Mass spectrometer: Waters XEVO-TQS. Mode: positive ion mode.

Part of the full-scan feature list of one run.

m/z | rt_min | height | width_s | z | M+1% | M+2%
240.202 | 8.83 | 3.2e7 | 81 | - | - | -
240.330 | 8.83 | 3.0e7 | 23 | - | - | -
240.394 | 8.83 | 2.7e7 | 10 | - | - | -
760.939 | 8.91 | 2.8e7 | 10 | - | - | -
714.534 | 8.99 | 3.1e7 | 13 | - | - | -
240.138 | 9.01 | 3.2e7 | 24 | - | - | -
240.074 | 9.01 | 2.9e7 | 38 | - | - | -
686.755 | 9.01 | 2.8e7 | 31 | - | - | -
834.354 | 9.02 | 2.8e7 | 8 | - | - | -
240.010 | 9.06 | 2.7e7 | 14 | - | - | -
240.330 | 9.14 | 3.1e7 | 10 | - | - | -
760.875 | 9.16 | 2.9e7 | 27 | - | - | -
487.685 | 9.18 | 3.0e7 | 47 | - | - | -
326.433 | 9.22 | 2.8e7 | 11 | - | - | -
515.850 | 9.23 | 2.8e7 | 14 | - | - | -
715.174 | 9.25 | 2.9e7 | 17 | - | - | -
686.755 | 9.27 | 2.7e7 | 21 | - | - | -
459.775 | 9.27 | 2.7e7 | 7 | - | - | -
760.619 | 9.33 | 2.6e7 | 7 | - | - | -
760.683 | 9.35 | 2.8e7 | 11 | - | - | -
686.691 | 9.37 | 2.7e7 | 18 | - | - | -
760.939 | 9.41 | 2.8e7 | 18 | - | - | -
686.819 | 9.42 | 2.9e7 | 16 | - | - | -
686.883 | 9.48 | 2.6e7 | 8 | - | - | -
515.850 | 9.50 | 2.9e7 | 6 | - | - | -
714.534 | 9.50 | 2.7e7 | 6 | - | - | -
609.369 | 9.52 | 2.9e7 | 18 | - | - | -
834.354 | 9.61 | 3.0e7 | 39 | - | - | -
686.691 | 9.63 | 2.7e7 | 13 | - | - | -
760.683 | 9.69 | 3.0e7 | 18 | - | - | -
686.819 | 9.69 | 2.7e7 | 7 | - | - | -
240.010 | 9.71 | 2.9e7 | 8 | - | - | -
760.811 | 9.81 | 3.0e7 | 7 | - | - | -
760.555 | 9.81 | 2.9e7 | 40 | - | - | -
834.418 | 9.82 | 3.0e7 | 8 | - | - | -
694.500 | 9.82 | 2.8e7 | 10 | - | - | -
686.755 | 9.84 | 2.6e7 | 7 | - | - | -
